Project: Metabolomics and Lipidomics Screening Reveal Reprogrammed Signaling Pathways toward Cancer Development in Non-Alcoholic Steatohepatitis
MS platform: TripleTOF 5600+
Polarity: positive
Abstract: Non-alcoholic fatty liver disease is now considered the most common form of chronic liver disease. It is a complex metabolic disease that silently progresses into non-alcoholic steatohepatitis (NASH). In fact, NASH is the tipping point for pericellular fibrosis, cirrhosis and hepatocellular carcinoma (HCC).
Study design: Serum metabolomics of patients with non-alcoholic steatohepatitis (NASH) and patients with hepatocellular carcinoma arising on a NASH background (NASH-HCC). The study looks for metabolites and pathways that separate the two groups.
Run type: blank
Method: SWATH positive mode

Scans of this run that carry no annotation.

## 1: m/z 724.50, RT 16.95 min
> 227.1993 ; intensité 455
> 338.6875 ; intensité 438
> 701.3721 ; intensité 459
> 704.6507 ; intensité 385
> 707.4256 ; intensité 604
> 708.4243 ; intensité 924
> 710.3969 ; intensité 731
> 718.4789 ; intensité 1000
> 719.3979 ; intensité 535
> 722.4595 ; intensité 391

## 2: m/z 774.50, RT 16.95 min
> 503.1143 ; intensité 291
> 694.3573 ; intensité 258
> 754.4350 ; intensité 394
> 758.2145 ; intensité 790
> 759.2263 ; intensité 1000
> 760.2127 ; intensité 507
> 761.2262 ; intensité 520
> 762.5461 ; intensité 270
> 764.4910 ; intensité 370
> 769.3885 ; intensité 247

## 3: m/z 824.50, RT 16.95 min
> 227.2040 ; intensité 315
> 338.6881 ; intensité 314
> 801.3463 ; intensité 479
> 805.4905 ; intensité 352
> 806.4572 ; intensité 1000
> 807.5289 ; intensité 446
> 814.4525 ; intensité 521
> 818.9448 ; intensité 395
> 822.3713 ; intensité 336
> 822.5474 ; intensité 396

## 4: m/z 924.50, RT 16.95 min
> 692.3788 ; intensité 505
> 694.3763 ; intensité 372
> 706.3627 ; intensité 481
> 766.3350 ; intensité 477
> 768.2928 ; intensité 366
> 786.2874 ; intensité 369
> 840.2457 ; intensité 380
> 904.5168 ; intensité 393
> 906.2391 ; intensité 366
> 922.0157 ; intensité 1000

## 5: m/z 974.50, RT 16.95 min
> 820.2574 ; intensité 591
> 846.2619 ; intensité 800
> 848.2246 ; intensité 671
> 856.2088 ; intensité 1000
> 858.2147 ; intensité 847
> 860.2216 ; intensité 609
> 918.1773 ; intensité 810
> 920.1685 ; intensité 630
> 958.1706 ; intensité 621
> 972.1728 ; intensité 645

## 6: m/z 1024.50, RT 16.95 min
> 708.3679 ; intensité 871
> 710.3708 ; intensité 613
> 970.1366 ; intensité 451
> 1003.1353 ; intensité 694
> 1004.1056 ; intensité 845
> 1006.1703 ; intensité 926
> 1008.0706 ; intensité 1000
> 1016.1039 ; intensité 692
> 1016.4061 ; intensité 466
> 1016.5316 ; intensité 462

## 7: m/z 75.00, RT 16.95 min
> 51.0217 ; intensité 129
> 53.0014 ; intensité 139
> 59.0482 ; intensité 1000
> 60.0432 ; intensité 114
> 61.0289 ; intensité 119
> 68.8386 ; intensité 82
> 69.0444 ; intensité 258
> 70.0638 ; intensité 106
> 72.0803 ; intensité 93
> 73.0642 ; intensité 83

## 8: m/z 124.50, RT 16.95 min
> 58.0644 ; intensité 636
> 59.0501 ; intensité 307
> 59.0719 ; intensité 240
> 65.0375 ; intensité 215
> 73.0655 ; intensité 218
> 77.0370 ; intensité 177
> 91.0534 ; intensité 187
> 118.0868 ; intensité 1000
> 119.0903 ; intensité 131
> 121.0302 ; intensité 163

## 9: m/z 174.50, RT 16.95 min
> 59.0497 ; intensité 303
> 73.0648 ; intensité 542
> 105.0698 ; intensité 316
> 121.0301 ; intensité 271
> 135.0464 ; intensité 688
> 135.0992 ; intensité 464
> 149.0264 ; intensité 1000
> 158.0981 ; intensité 361
> 158.1548 ; intensité 968
> 163.1309 ; intensité 372

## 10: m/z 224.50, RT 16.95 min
> 91.0530 ; intensité 199
> 93.0701 ; intensité 181
> 145.1021 ; intensité 190
> 149.0228 ; intensité 1000
> 159.0654 ; intensité 375
> 165.0561 ; intensité 215
> 177.0544 ; intensité 193
> 177.1289 ; intensité 199
> 205.1589 ; intensité 632
> 220.1760 ; intensité 206

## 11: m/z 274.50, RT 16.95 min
> 57.0695 ; intensité 28
> 121.0286 ; intensité 34
> 149.0232 ; intensité 1000
> 150.0258 ; intensité 146
> 201.0457 ; intensité 34
> 205.0842 ; intensité 76
> 255.1743 ; intensité 29
> 256.3004 ; intensité 132
> 270.2810 ; intensité 36
> 270.3155 ; intensité 78

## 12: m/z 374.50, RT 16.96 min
> 59.0486 ; intensité 265
> 115.1114 ; intensité 144
> 129.0553 ; intensité 111
> 149.0238 ; intensité 462
> 173.1521 ; intensité 284
> 355.0688 ; intensité 252
> 365.2902 ; intensité 1000
> 366.2922 ; intensité 284
> 371.1017 ; intensité 102
> 371.2393 ; intensité 121
